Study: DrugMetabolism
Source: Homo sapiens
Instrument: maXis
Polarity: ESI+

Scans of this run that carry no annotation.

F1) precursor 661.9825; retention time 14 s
{"mass": [659.9877,532.9616,460.9608,454.9461,410.8517,408.8477,403.0095,366.8148,278.8976,264.8588,234.9012,232.8920,226.9509,219.0260,218.9166,216.9243,114.8932,80.9445],
 "RelativeIntensity": [100,15,15,22,25,18,32,14,27,17,16,16,16,20,15,22,18,18]}

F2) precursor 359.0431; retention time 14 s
{"mass": [359.0439,341.0140,323.0193,315.0568,302.0399,301.0388,287.0578,270.0521,269.0489,257.0454,226.0056,204.0261,199.9906,189.0639,180.8999,146.0179,112.8956,96.9183],
 "RelativeIntensity": [100,2,2,6,2,11,4,2,28,3,2,2,10,2,4,2,2,4]}

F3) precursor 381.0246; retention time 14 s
{"mass": [381.0261,337.0267,335.0171,322.8560,266.9659,256.0438,255.0316,206.8955,204.0556,203.0527,199.9909,198.8656,197.9708,191.0446,164.9321,114.8853,82.9448,80.9461],
 "RelativeIntensity": [100,6,9,5,5,5,25,7,8,88,17,11,4,5,5,4,8,11]}

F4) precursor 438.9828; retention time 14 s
{"mass": [438.9806,404.0109,403.0074,396.9997,392.9814,381.0283,256.8221,199.9887,138.9006,80.9452],
 "RelativeIntensity": [8,14,100,5,4,18,7,3,4,6]}

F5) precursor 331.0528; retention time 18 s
{"mass": [331.0533,305.0681,296.0823,287.1220,287.0581,261.0811,243.0635,225.0563,207.0466,203.0515,201.0586,199.0733,182.0156,181.0676,171.9027,164.9511,164.0242,158.0917],
 "RelativeIntensity": [100,43,4,4,21,11,10,13,9,9,6,5,3,5,4,3,3,4]}

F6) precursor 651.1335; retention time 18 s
{"mass": [651.1338,403.0039,360.0465,359.0444,316.0840,315.0812,269.0524],
 "RelativeIntensity": [25,3,12,67,10,100,4]}

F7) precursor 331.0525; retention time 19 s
{"mass": [331.0528,305.0667,287.1339,287.0567,270.0591,269.0421,252.9734,243.0667,234.0312,233.0331,225.0562,211.0638,207.0450,205.0844,196.9609,170.0148,156.0355,80.9458],
 "RelativeIntensity": [100,17,3,11,3,6,3,5,8,3,20,3,5,4,3,3,4,3]}

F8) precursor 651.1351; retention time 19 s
{"mass": [651.1375,360.0479,359.0439,316.0830,315.0805,269.0494],
 "RelativeIntensity": [33,8,62,10,100,8]}

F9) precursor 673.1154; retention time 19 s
{"mass": [673.1152,494.9859,460.9702,418.9796,403.0054,396.9939,382.0275,381.0250,359.0468,353.0458,338.0638,337.0616,337.0163,331.0536,323.0162,316.0854,315.0824,203.0545],
 "RelativeIntensity": [100,2,3,7,4,3,4,28,7,2,5,53,3,3,3,13,63,7]}

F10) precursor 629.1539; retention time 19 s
{"mass": [629.1503,338.0645,337.0622,315.0804],
 "RelativeIntensity": [13,12,100,13]}

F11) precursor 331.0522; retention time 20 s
{"mass": [331.0539,305.0718,293.0838,287.0575,279.0365,269.0486,243.0703,225.0543,217.0816,211.0733,199.0703,195.0198,181.0672,178.9860,173.0218,166.9655,164.0247,128.0002],
 "RelativeIntensity": [100,16,5,17,5,17,17,14,4,6,6,6,5,4,5,4,4,6]}

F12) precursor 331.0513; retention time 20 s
{"mass": [331.0538,306.0629,305.0678,287.0573,284.0889,261.0846,251.0473,243.0730,225.0575,215.0181,207.0440,203.0551,189.0535,179.0899,175.0302,168.1145,141.0306,128.0047],
 "RelativeIntensity": [100,2,17,12,2,2,2,8,7,2,2,2,2,2,2,3,2,2]}

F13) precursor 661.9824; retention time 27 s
{"mass": [659.9808,659.9189,622.0336,579.0547,558.0328,540.0010,530.9094,519.0266,518.1038,480.0704,478.0139,396.9981,381.0252,359.0376,315.0868,276.0836,203.0501,153.0673],
 "RelativeIntensity": [100,11,32,8,8,13,13,12,10,13,9,12,9,12,22,11,12,8]}

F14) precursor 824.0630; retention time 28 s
{"mass": [821.9006,735.0082,726.7880,715.5198,690.1321,660.0487,645.0193,644.0111,639.9048,616.0499,528.8738,507.4032,435.8260,353.0312,337.0571,315.0833,222.9512,203.0504],
 "RelativeIntensity": [11,8,8,9,10,8,11,100,8,12,8,11,11,9,9,11,8,18]}

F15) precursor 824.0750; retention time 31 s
{"mass": [757.9114,711.0022,709.9014,698.9692,660.8499,645.0229,644.0265,617.0352,588.9283,514.8973,467.7638,403.0254,371.0040,336.9078,318.1267,219.0153,204.0542,203.0489],
 "RelativeIntensity": [10,10,7,7,7,20,100,13,7,10,8,8,7,8,8,8,13,23]}

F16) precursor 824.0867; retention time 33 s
{"mass": [789.9224,789.7847,777.9952,760.7216,727.0341,726.8744,717.3903,645.9155,644.7850,644.0114,633.2211,546.0577,535.8870,531.8805,521.0143,409.9172,238.9879,203.0522],
 "RelativeIntensity": [9,9,8,8,9,8,7,11,9,100,7,7,9,9,7,8,9,18]}

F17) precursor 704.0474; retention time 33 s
{"mass": [664.9513,662.0091,645.9781,645.0243,644.0115,643.9396,619.9655,606.8170,590.0555,582.0080,567.9354,558.0518,512.7468,393.9717,369.1550,315.0797,217.0861,203.0486],
 "RelativeIntensity": [5,3,5,12,100,12,4,5,4,3,3,5,5,3,4,10,4,4]}

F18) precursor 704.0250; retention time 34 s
{"mass": [665.0474,648.7390,647.0811,645.7575,645.0137,644.2745,644.0118,603.4321,584.9167,512.7646,476.1943,363.0591,248.9457,175.9796,147.0768,86.0932,84.0522],
 "RelativeIntensity": [4,3,4,3,15,4,100,5,4,4,4,3,5,4,4,5,6]}

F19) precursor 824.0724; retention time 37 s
{"mass": [742.3693,709.9509,690.9798,645.0231,644.9888,644.0122,626.8554,604.9744,565.8760,562.3450,542.0011,515.1077,489.0530,478.9905,353.0919,315.0883,206.0261,203.0522],
 "RelativeIntensity": [10,9,7,31,12,100,8,7,7,8,9,12,10,13,13,14,10,27]}

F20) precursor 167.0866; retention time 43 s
{"mass": [149.0599,131.0501,121.0833,120.0803,84.9586],
 "RelativeIntensity": [4,4,14,100,3]}

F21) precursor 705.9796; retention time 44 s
{"mass": [705.9838,645.0214,644.0127,643.9541,602.0289,210.0642,84.0789],
 "RelativeIntensity": [16,11,100,4,5,3,4]}

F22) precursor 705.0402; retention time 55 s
{"mass": [646.0002,645.0168,644.9471,644.0106,643.9211,635.8989,604.8729,519.9896,512.9834,509.7906,498.8225,476.9790,455.9998,334.9029,84.0793],
 "RelativeIntensity": [6,28,3,100,3,5,4,4,5,4,3,3,4,4,5]}

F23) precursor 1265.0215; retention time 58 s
{"mass": [1258.6139,1220.2275,1194.1981,1120.9124,1107.9172,1071.6067,1063.1053,1057.5718,866.1274,849.8416,752.0468,645.0174,644.9354,644.1082,644.0102,643.9315,323.9894,215.0905],
 "RelativeIntensity": [7,8,6,10,6,6,6,8,9,7,6,19,6,8,100,8,9,9]}

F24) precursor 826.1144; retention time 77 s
{"mass": [754.4720,717.4344,712.9509,644.0273,625.9842,623.0311,622.0273,607.4554,591.2838,576.7939,558.0040,543.8291,540.0101,475.9946,455.9785,205.0984,189.0750,188.0722],
 "RelativeIntensity": [4,4,5,5,4,24,100,4,6,4,6,4,5,6,4,13,7,28]}

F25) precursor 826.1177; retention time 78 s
{"mass": [767.0616,644.0099,623.0414,622.0298,539.9993,206.1012,205.0983,203.0569,188.0734,170.0581,130.0650],
 "RelativeIntensity": [3,11,16,100,3,4,29,3,17,3,4]}

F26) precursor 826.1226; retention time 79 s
{"mass": [711.0056,706.9825,644.0424,644.0092,624.0473,623.0394,622.0257,609.8267,558.0190,540.0059,254.9261,205.0989,189.0775,188.0715],
 "RelativeIntensity": [3,3,4,5,3,16,100,3,5,4,3,26,3,25]}

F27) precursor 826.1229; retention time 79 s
{"mass": [644.0169,623.0328,622.0285,540.0018,206.0990,205.0973,203.0582,188.0715],
 "RelativeIntensity": [3,13,100,6,4,26,4,14]}

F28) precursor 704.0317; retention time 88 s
{"mass": [658.0000,645.0156,644.0060,642.9216,637.5402,622.0249,567.9365,557.9578,553.8739,527.6138,490.8748,456.1153],
 "RelativeIntensity": [3,25,100,3,4,3,3,4,6,3,4,5]}

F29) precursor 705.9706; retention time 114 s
{"mass": [705.9695,646.0024,645.0151,644.0083,607.3820,602.0411,534.9460,528.9786],
 "RelativeIntensity": [11,4,17,100,3,3,4,4]}

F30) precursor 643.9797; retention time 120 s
{"mass": [641.0089,531.1201,512.8338,483.9502,440.9655,439.0172,436.4411,416.9724,310.8639],
 "RelativeIntensity": [100,25,40,60,38,100,46,54,32]}
